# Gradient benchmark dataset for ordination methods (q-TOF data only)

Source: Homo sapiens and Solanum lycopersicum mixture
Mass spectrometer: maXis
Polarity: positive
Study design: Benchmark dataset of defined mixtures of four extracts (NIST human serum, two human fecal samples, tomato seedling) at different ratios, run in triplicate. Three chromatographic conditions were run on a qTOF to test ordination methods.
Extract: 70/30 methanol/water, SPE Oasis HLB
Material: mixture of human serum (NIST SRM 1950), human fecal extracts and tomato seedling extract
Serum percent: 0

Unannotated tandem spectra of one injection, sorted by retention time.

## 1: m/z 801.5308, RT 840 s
123.0364 12
146.9809 7
263.2408 12
314.2773 7
339.2825 8
519.2900 14
521.3094 100
522.2612 9
522.3073 19
798.4145 9
799.4296 7

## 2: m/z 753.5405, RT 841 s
95.0826 5
109.1007 10
123.1151 6
131.0871 6
149.1317 9
161.1327 7
173.1342 6
239.2318 9
240.2460 5
243.2099 13
247.1715 5
261.2216 37
262.2240 10
301.2096 5
313.2734 100
314.2775 22
317.2439 6
335.2584 56
336.2573 9
337.2635 5
339.2856 8
443.2733 5
573.4815 15
574.4918 6
583.3263 7
639.3952 5
643.4581 6
647.4196 5

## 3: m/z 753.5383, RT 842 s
95.0866 4
109.1004 4
121.0986 5
135.1154 6
145.0985 6
149.1306 9
151.1476 4
159.1115 7
161.1279 10
173.1321 11
177.1651 5
187.1462 10
239.2343 6
243.2052 12
261.2196 37
262.2245 5
313.2722 100
314.2760 26
335.2558 71
336.2581 14
369.2406 5
387.2507 5
527.2583 6
573.4857 18
574.4858 6
643.4626 7
647.4270 17
648.4354 9

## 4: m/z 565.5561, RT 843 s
95.0830 3
281.2941 10
282.2186 2
282.2789 100
283.2809 17
299.3055 14
300.3065 4
309.3272 14
310.3101 98
311.3116 19
327.3351 20
328.3370 4

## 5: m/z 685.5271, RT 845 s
81.0718 14
105.0683 18
121.0965 21
169.0244 13
177.1056 13
177.1298 15
193.1445 15
261.2208 24
303.2464 14
313.2755 13
331.2654 100
332.2665 52
333.2786 21
335.2543 23
337.2077 14
337.2777 51
351.1813 17
381.1685 13
405.2949 23
571.4620 30
573.4944 25
575.5112 24
683.4315 14
683.5370 76

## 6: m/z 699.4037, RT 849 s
91.0536 17
93.0703 18
95.0068 17
125.0944 20
127.0123 31
133.1009 25
137.0575 27
161.1399 18
166.0916 16
183.0380 22
217.1279 17
239.2394 21
251.1254 19
257.1847 18
311.2528 25
313.2331 20
313.2749 19
314.2828 16
335.2587 31
571.4686 30
573.4874 100
574.4879 56
585.4545 36
697.5780 17

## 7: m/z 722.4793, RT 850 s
148.9955 31
193.0867 10
251.1260 11
261.2214 8
439.2018 34
491.2414 8
493.2728 8
495.2639 100
496.2689 30
548.2936 7
551.3269 82
552.3290 31
565.2978 13
595.4681 26
597.4911 29
598.5030 15
607.3890 47
608.3969 21
609.4062 11
621.3705 12
623.3852 9
663.4611 18
664.4479 12
677.4271 8
679.4510 9
685.4028 9
685.4440 16
722.4794 9

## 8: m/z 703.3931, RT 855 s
121.0877 5
135.1155 5
161.1319 5
301.2264 6
483.2231 12
571.4736 11
573.4888 8
574.5013 6
627.3865 6
631.3306 7
645.3615 9
646.3713 9
647.3607 5
671.3044 6
671.3827 100
672.3859 62
673.4031 18
685.3978 20
686.4105 12
687.4073 5
700.4360 8
701.4276 43
701.5194 8

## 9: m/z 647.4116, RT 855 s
133.1019 2
347.1344 2
367.1099 5
368.1085 3
403.2003 3
423.1742 16
424.1744 4
479.2327 40
480.2356 14
481.2340 2
535.2963 100
536.2960 32
537.2975 5
591.3599 78
592.2745 3
592.3659 33
593.3601 7
647.4203 61

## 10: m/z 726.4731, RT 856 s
327.1423 5
440.1966 5
479.2310 5
493.2589 4
495.2607 17
535.2949 27
536.3083 5
551.3262 13
552.2863 6
552.3282 16
591.3567 43
592.3578 19
593.3589 4
597.4844 10
598.4764 7
599.4863 9
605.3739 7
607.3862 9
608.3979 7
647.3237 5
647.4193 100
648.4292 46
649.4238 13
661.4310 5
664.4235 5
683.4166 7
685.4320 49
686.4420 18

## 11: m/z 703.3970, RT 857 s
221.0821 3
293.0992 5
367.1430 5
482.2537 3
483.2336 13
484.2315 7
549.3168 9
574.4908 3
575.4991 3
595.4666 4
605.3703 4
627.3523 4
631.3239 6
645.3710 18
646.3188 3
646.3712 9
647.3615 6
655.3538 5
661.3903 3
661.4359 4
671.3047 7
671.3832 100
672.3884 49
673.3882 8
685.3990 12
686.4073 9
701.3447 3
701.4223 23

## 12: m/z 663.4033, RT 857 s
147.1123 3
161.1372 2
249.0297 2
305.0980 3
307.1091 2
383.1430 11
439.2022 40
440.2067 9
441.2009 3
455.1902 3
493.2084 2
493.2530 7
494.2541 2
495.2663 100
496.2653 36
497.2638 6
549.3159 3
550.3140 4
551.3271 63
552.3259 23
553.3320 5
606.3984 3
607.3601 26
608.3620 10
609.3655 2
622.0339 2
663.4103 23

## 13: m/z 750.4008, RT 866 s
93.0721 4
134.9802 5
137.0905 6
138.0556 4
190.0531 4
263.2270 4
337.2693 4
441.2197 4
453.2455 5
521.2900 4
597.4938 8
619.4725 10
621.4766 7
627.4842 4
637.4511 5
637.4960 5
653.3105 4
682.4277 4
694.3433 4
709.2936 4
709.3776 100
710.3866 37
711.3860 33
712.3871 14
731.4603 6

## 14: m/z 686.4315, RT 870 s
107.0892 10
123.0402 11
135.1123 8
181.0807 6
209.0819 8
261.2213 13
313.2769 11
317.2468 8
375.2314 7
573.4921 35
574.4916 11
575.5205 6
627.5292 6
683.5288 6
686.4379 100

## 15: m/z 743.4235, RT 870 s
123.0358 50
149.1159 30
225.0389 45
231.0623 27
237.1128 30
243.0525 38
265.1253 28
277.1849 45
293.2079 32
311.2569 30
313.2715 31
371.1979 28
381.1916 37
467.2423 31
571.4751 29
573.4795 36
574.4960 33
607.3863 41
702.3973 100
741.4603 62

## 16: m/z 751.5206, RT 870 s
299.1131 4
437.2029 4
453.2202 4
495.2887 11
497.3114 4
598.4949 3
619.4695 6
620.4722 8
643.4641 4
647.4112 9
693.2288 4
693.3472 4
709.2902 5
709.3762 100
710.2947 4
710.3824 52
711.2633 4
711.3806 53
712.3184 4
712.3831 13
751.5267 34

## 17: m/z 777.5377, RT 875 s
123.0425 9
145.0574 5
221.1193 5
263.2128 6
313.2734 7
497.2964 7
521.3114 6
522.3211 6
777.5492 100

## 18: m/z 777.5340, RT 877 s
82.0722 5
127.0334 6
137.0593 5
145.0491 7
185.0350 6
193.0835 5
243.0835 6
245.2274 6
253.1493 6
313.2701 13
338.2719 8
475.3294 8
477.2822 4
495.2933 7
497.2188 4
497.3062 99
498.3173 28
499.3210 9
500.3467 5
521.3087 100
522.3148 32
523.3315 4
773.6590 4

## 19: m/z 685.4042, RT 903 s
134.9822 96
177.0878 82
197.0776 99
307.1392 95
471.4189 80
683.3937 100

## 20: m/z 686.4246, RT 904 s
121.1026 4
167.0663 5
239.1282 4
240.2484 4
573.4974 4
686.4345 100

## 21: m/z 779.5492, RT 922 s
161.0606 24
180.0785 23
496.2577 25
497.3102 100
498.2999 33
523.3279 49
524.3306 24
777.4193 29

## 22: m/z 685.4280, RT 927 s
139.0656 81
209.0887 100
355.1414 84
401.2621 94

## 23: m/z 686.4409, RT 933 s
181.0871 3
197.0787 3
408.2196 2
573.4949 5
629.3784 2
686.4363 100

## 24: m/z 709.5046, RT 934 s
134.9809 10
239.2381 4
247.1350 4
383.1420 5
439.2062 31
440.2002 5
495.2632 100
496.1664 4
496.2693 47
497.2762 9
551.2556 7
551.3290 98
552.3293 40
553.3371 12
573.4482 5
573.4866 4
595.4612 10
596.4669 8
597.4855 4
607.3904 70
608.3934 44
609.3970 8
663.3054 4
663.3909 4
663.4511 77
664.4586 27
665.4514 6
707.4587 7

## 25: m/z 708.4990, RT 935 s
134.9831 3
383.1335 2
439.2024 26
440.2079 5
495.2615 68
496.2724 19
497.2678 6
551.3275 100
552.3364 32
553.3297 5
573.4825 3
595.4681 4
607.2648 2
607.3909 78
608.3939 32
609.3977 7
610.3989 2
663.3315 2
663.3817 2
663.4511 55
664.4531 17
665.4634 4

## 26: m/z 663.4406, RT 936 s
191.0688 4
328.0884 3
363.1716 4
383.1371 17
384.1440 4
439.2026 38
440.2021 12
441.2152 3
495.2637 100
496.2670 40
497.2785 6
551.3262 45
552.3254 14
607.3882 23
608.3934 14
609.4008 3

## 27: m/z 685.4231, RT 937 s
685.4344 100

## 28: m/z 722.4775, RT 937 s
383.1422 4
439.1978 8
440.2044 2
495.2634 24
496.2704 7
551.3226 22
552.3307 13
553.3344 3
607.3873 15
608.3971 7
663.4514 9
664.4550 3
685.4365 100
686.4223 4

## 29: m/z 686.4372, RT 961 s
98.0609 1
123.0423 2
686.4395 100

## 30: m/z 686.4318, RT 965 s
193.0816 2
686.4368 100

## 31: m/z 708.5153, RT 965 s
107.0854 3
237.1102 3
383.1429 3
429.2302 3
439.2024 19
440.1919 3
495.2632 76
496.2687 24
497.2766 4
551.2473 6
551.3259 100
552.3316 31
553.3302 5
573.4865 6
574.4842 3
595.4797 5
596.4807 5
597.4822 5
607.3856 70
608.3911 20
609.3950 6
663.4520 44
664.4543 12
665.4573 5
708.5111 4

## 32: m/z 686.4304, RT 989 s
79.0520 3
119.9546 3
123.0391 5
686.4363 100

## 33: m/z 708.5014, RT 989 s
131.0941 5
134.9776 19
195.1068 5
220.1064 5
265.1032 8
365.2025 6
438.1867 7
439.2001 35
451.2216 6
495.2650 99
496.2202 5
496.2710 30
497.2706 7
498.2941 5
551.3251 100
552.3332 40
553.3222 7
573.4957 9
595.4644 33
596.4684 15
607.3301 6
607.3903 62
608.3986 28
609.4055 11
663.4491 48
664.4572 38

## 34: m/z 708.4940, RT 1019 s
97.1005 6
134.8437 5
134.9792 17
195.0927 5
197.0814 7
291.1598 7
293.1679 5
439.2000 23
440.2029 9
451.2163 9
495.2642 78
496.2362 12
496.2698 22
497.2579 7
551.1839 5
551.3269 88
552.3339 31
553.3342 9
573.4813 14
574.4906 6
595.4651 19
596.4896 7
607.2833 6
607.3905 100
608.3912 22
663.4521 27
664.4556 31
665.4598 7
